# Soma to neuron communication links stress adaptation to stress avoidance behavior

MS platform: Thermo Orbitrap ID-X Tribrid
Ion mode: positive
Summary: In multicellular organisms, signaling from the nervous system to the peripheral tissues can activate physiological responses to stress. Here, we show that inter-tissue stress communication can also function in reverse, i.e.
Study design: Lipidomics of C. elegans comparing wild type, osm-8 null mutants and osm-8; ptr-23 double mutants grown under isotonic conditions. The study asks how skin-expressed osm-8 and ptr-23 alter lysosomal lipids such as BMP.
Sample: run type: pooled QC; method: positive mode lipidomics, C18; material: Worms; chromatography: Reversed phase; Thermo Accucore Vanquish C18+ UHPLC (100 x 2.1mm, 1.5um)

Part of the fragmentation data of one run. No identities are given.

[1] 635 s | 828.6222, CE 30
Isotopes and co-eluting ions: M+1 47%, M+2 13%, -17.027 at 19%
       M/Z  Rel. Int.
---------------------
  146.9817         89
  184.0729         96
  185.0769         14
  625.5178         22
  647.5011        100
  648.5054         13
  771.4918         34

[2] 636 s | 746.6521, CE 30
       M/Z  Rel. Int.
---------------------
  118.9501          8
  128.9220          9
  184.0730        100
  185.0774         20
  186.0790         11
  259.1309          8

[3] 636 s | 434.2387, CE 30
       M/Z  Rel. Int.
---------------------
  103.2772         98
  113.9709        100
  127.0826         92
  336.6154         97

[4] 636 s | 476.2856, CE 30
       M/Z  Rel. Int.
---------------------
   52.8871        100
  133.8155         98

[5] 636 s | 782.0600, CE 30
       M/Z  Rel. Int.
---------------------
   86.0961          4
  184.0732        100
  212.1042          3

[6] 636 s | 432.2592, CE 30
       M/Z  Rel. Int.
---------------------
   53.3438        100
   68.5014         89
   72.9437         88
  100.5321        100
  140.5323         93
  268.2359         97

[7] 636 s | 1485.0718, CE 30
       M/Z  Rel. Int.
---------------------
  184.0730        100
  231.9986         10

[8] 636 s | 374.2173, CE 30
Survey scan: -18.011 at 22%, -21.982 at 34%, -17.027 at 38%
       M/Z  Rel. Int.
---------------------
   57.3918         95
   88.1119        100
  109.0881         86
  156.3430         85

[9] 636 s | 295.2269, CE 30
       M/Z  Rel. Int.
---------------------
   72.9117         89
  131.2261         90
  131.6075         90
  222.2769        100
  226.4620         87

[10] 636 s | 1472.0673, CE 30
       M/Z  Rel. Int.
---------------------
  154.0017          2
  184.0732        100
  185.0765         12
  186.0774          3
  402.4081          3
  589.6606          2
  740.3853          3
  768.4302          3
  770.5683          3
  802.1201          3

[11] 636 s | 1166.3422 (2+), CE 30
       M/Z  Rel. Int.
---------------------
  184.0731        100
  326.5078          7
  502.3297         17
  609.4843         21
  610.4877         11
  734.4800          9
  770.5723         16
  792.5530         18
  793.5524         10

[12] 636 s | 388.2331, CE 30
       M/Z  Rel. Int.
---------------------
   50.5325         83
   77.1186         84
   88.1124         90
   99.6381         80
  130.5683         78
  212.1054         89
  222.3312         86
  310.4702        100

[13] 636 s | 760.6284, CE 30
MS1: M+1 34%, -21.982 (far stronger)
       M/Z  Rel. Int.
---------------------
   86.0966         11
  109.8742          3
  146.9814         17
  184.0729         21
  352.2933          4
  577.5632        100
  578.5653          7
  701.5562         68
  702.5475          4
  760.6251         11

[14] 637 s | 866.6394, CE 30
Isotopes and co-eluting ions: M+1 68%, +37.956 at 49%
       M/Z  Rel. Int.
---------------------
  170.1325         13
  184.0731        100
  212.0188         16
  613.3989         14

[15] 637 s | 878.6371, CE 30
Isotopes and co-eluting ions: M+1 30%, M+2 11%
       M/Z  Rel. Int.
---------------------
   97.1788          5
  121.2934          5
  137.0705          5
  142.5393          5
  184.0730        100

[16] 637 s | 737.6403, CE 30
       M/Z  Rel. Int.
---------------------
   86.0962          3
  184.0732        100

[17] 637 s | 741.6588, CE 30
       M/Z  Rel. Int.
---------------------
  124.9994          3
  184.0731        100
  185.0767         36
  186.0777         22
  187.0815          3
  475.5676          2
  575.6526          3
  586.8680          2
  600.5044         13

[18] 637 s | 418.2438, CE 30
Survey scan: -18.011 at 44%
       M/Z  Rel. Int.
---------------------
   53.1868        100
   73.9198         86

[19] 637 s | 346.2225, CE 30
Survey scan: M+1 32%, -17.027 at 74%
       M/Z  Rel. Int.
---------------------
   58.9243         98
   70.0450         90
   72.1032         91
  102.9528        100
  166.8143         88
  215.8962         92

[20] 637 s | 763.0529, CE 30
       M/Z  Rel. Int.
---------------------
   99.0144          6
  102.1306          8
  124.9993          9
  143.0829          7
  146.9814         24
  184.0733        100
  251.7533          8
  491.3391          7
  579.5688         17
  587.5164          8
  609.4830         11
  703.5651         13

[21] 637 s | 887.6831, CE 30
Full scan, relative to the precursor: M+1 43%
       M/Z  Rel. Int.
---------------------
  184.0730        100
  300.0171          5
  301.0130          8
  490.3286          6
  502.3326          6
  770.5717         12
  820.5303          4

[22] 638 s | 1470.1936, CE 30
       M/Z  Rel. Int.
---------------------
  184.0732        100
  732.5518          4

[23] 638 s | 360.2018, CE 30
       M/Z  Rel. Int.
---------------------
  174.8863         82
  182.2154        100

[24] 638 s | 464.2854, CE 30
       M/Z  Rel. Int.
---------------------
   51.8271         82
   61.6728         86
   92.2253         89
  247.9963         88
  353.5279         91
  457.8316        100

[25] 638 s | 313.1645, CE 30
       M/Z  Rel. Int.
---------------------
   87.4306         78
   92.6406         77
  130.6164         94
  165.0043        100

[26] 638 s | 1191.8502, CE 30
       M/Z  Rel. Int.
---------------------
  146.9814         24
  154.4099         15
  184.0730        100
  423.9942         13

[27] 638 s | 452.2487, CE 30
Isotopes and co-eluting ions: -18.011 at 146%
       M/Z  Rel. Int.
---------------------
   78.5716        100
   99.7282         95
  112.6878         78
  161.9776         69

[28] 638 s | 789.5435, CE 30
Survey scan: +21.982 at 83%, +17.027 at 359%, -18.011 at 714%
       M/Z  Rel. Int.
---------------------
   86.0966         19
  184.0725        100
  277.9450         19
  284.1061         13
  365.3058         14
  422.9105         13
  490.3341         17
  502.3296         36
  590.0858         15
  649.5214         54

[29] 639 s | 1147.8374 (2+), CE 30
       M/Z  Rel. Int.
---------------------
  184.0733        100
  371.2630         10
  490.3214         10
  513.1696         10
  609.4785         13
  733.4799         14
  792.5563         12
  796.4376         11
  801.6922         10
  913.9165         11

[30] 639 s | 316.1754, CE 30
       M/Z  Rel. Int.
---------------------
   83.5626         83
   90.8819         74
  111.0437        100
  138.3323         75
  158.0413         80
  184.6504         85

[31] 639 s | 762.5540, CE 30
       M/Z  Rel. Int.
---------------------
   86.0962         25
   87.1004         13
  146.9817         49
  175.7964         12
  184.0732        100
  254.3171          9
  487.0340         11
  577.5649         16
  578.4530         10
  578.5628         56
  579.5718         38
  702.5622         25
  703.5579         37

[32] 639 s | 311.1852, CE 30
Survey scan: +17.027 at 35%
       M/Z  Rel. Int.
---------------------
   64.9732         82
   94.8576         67
  123.1165        100
  201.0735         73

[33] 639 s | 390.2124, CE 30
       M/Z  Rel. Int.
---------------------
   75.1331         15
  106.9323         17
  149.0230        100
  179.2646         14
  303.0489         14

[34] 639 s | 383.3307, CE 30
       M/Z  Rel. Int.
---------------------
   80.1825         38
   84.7191         25
   88.5281         28
  112.4432         23
  139.0973         38
  383.3293        100

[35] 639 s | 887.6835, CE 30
       M/Z  Rel. Int.
---------------------
  119.0856          7
  184.0733        100
  211.9913          9
  241.7440          9
  255.1269          9
  302.0093         12
  490.3347          8
  502.3322         16

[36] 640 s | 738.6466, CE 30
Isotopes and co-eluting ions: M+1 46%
       M/Z  Rel. Int.
---------------------
   86.0963          2
  184.0734        100

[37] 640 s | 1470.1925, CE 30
       M/Z  Rel. Int.
---------------------
  184.0731        100
  185.0762          8
  186.0794          2
  732.5551          2

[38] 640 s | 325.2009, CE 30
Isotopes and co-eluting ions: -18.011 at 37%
       M/Z  Rel. Int.
---------------------
  132.0355        100
  176.9823         93
  186.2014         87
  198.1977        100
  208.1873         98
  231.8380         90
  251.2811         94

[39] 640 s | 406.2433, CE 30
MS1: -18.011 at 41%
       M/Z  Rel. Int.
---------------------
   97.0651         90
  144.8444         97
  210.8718         93
  252.1925         93
  355.1725        100

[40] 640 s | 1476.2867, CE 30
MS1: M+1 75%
       M/Z  Rel. Int.
---------------------
  184.0732        100
  977.9184          2

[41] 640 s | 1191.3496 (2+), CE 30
       M/Z  Rel. Int.
---------------------
  184.0732        100
  201.0965         19
  273.4320         19
  330.9293         22
  546.1484         29

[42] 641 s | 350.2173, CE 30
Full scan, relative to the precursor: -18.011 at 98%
       M/Z  Rel. Int.
---------------------
   55.5868         96
   62.0026        100
   69.7781         95
   77.3278        100
  142.7911        100

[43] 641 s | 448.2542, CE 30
       M/Z  Rel. Int.
---------------------
   71.2466         67
   86.5424         63
   87.4492         64
   88.1120        100
   94.2695         65
  159.2080         61
  232.7854         64
  290.4862         69

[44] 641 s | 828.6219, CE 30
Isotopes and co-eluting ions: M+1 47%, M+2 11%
       M/Z  Rel. Int.
---------------------
  184.0731        100
  770.5699          7

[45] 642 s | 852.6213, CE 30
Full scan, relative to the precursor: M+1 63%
       M/Z  Rel. Int.
---------------------
  184.0731        100
  267.1119          4
  502.3334          7
  625.5198         11
  745.3434          4
  794.5698          8

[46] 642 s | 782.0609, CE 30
       M/Z  Rel. Int.
---------------------
   86.0962          4
  184.0732        100
  612.5093          3

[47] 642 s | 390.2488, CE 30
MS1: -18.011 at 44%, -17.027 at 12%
       M/Z  Rel. Int.
---------------------
   88.1119         20
  149.0230        100
  242.0492         14
  310.3277         17

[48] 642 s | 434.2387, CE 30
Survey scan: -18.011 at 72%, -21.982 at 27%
       M/Z  Rel. Int.
---------------------
   61.1855         70
  102.6753         70
  147.3834        100
  183.3112         71
  411.5046         71

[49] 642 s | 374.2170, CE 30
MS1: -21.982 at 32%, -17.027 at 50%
       M/Z  Rel. Int.
---------------------
   61.1552         68
   88.1121        100
  106.3961         74
  327.3806         77

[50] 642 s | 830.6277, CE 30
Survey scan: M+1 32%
       M/Z  Rel. Int.
---------------------
  146.9812         49
  184.0729        100
  185.0770         17
  269.2480          8
  329.1156         10
  647.5031         15
  648.5003         57
  772.5002         29

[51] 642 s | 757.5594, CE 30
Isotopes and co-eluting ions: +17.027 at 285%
       M/Z  Rel. Int.
---------------------
   86.0965          4
  146.9824          2
  170.0577          3
  184.0730        100
  587.5079          3
  588.5075         11

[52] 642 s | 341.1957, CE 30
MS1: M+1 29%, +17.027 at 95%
       M/Z  Rel. Int.
---------------------
   51.6565         93
   59.2473         84
  115.9563        100
  116.8836         98
  151.9529         88
  184.3279         77

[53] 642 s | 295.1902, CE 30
       M/Z  Rel. Int.
---------------------
   61.5230         71
   62.7851         73
   79.1834         66
   84.2512         69
   84.7976         69
  137.6519        100
  190.6869         77
  214.5194         65
  244.8946         68
  265.8703         71

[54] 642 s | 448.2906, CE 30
       M/Z  Rel. Int.
---------------------
   88.1117        100
  147.1684         34
  197.0844         31
  210.2317         37
  263.7382         29
  294.8825         34
  386.0136         41

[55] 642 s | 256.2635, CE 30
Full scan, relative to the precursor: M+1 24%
       M/Z  Rel. Int.
---------------------
  108.9647         23
  111.0438         34
  193.1245         31
  256.2644        100

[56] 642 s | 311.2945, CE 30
       M/Z  Rel. Int.
---------------------
   53.1809         98
   57.0391        100
   60.7117        100
   71.2868         85
   73.2603         83
  123.0799         94
  185.7112         88
  228.3105         93
  295.0116         89

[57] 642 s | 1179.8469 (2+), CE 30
       M/Z  Rel. Int.
---------------------
  184.0744         98
  291.8364         73
  372.9787        100
  649.0941         77
  847.7242         78
  985.3865         79
 1479.3374         81

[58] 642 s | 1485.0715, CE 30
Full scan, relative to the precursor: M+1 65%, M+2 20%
       M/Z  Rel. Int.
---------------------
  184.0733        100
  185.0770          8
  203.9978          4
  500.9570          5
  770.5657          5
  771.5709          5
 1195.4631          5

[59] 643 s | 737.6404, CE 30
       M/Z  Rel. Int.
---------------------
   86.0962          3
  184.0733        100

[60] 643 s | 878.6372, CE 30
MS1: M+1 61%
       M/Z  Rel. Int.
---------------------
  115.2405          3
  160.4694          3
  184.0732        100
  392.6183          3
  723.7841          3
  820.5894          4

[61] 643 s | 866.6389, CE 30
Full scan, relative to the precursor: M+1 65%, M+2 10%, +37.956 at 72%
       M/Z  Rel. Int.
---------------------
  165.4308          8
  184.0732        100
  503.3629          8
  808.6013          8

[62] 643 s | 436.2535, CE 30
       M/Z  Rel. Int.
---------------------
  149.0236        100
  167.0343         35
  243.1236         25
  252.0298         25

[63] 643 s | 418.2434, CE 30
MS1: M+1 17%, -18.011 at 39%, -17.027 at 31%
       M/Z  Rel. Int.
---------------------
   59.9176         55
   88.1119        100
  146.1742         58
  178.1486         58
  340.0669         54
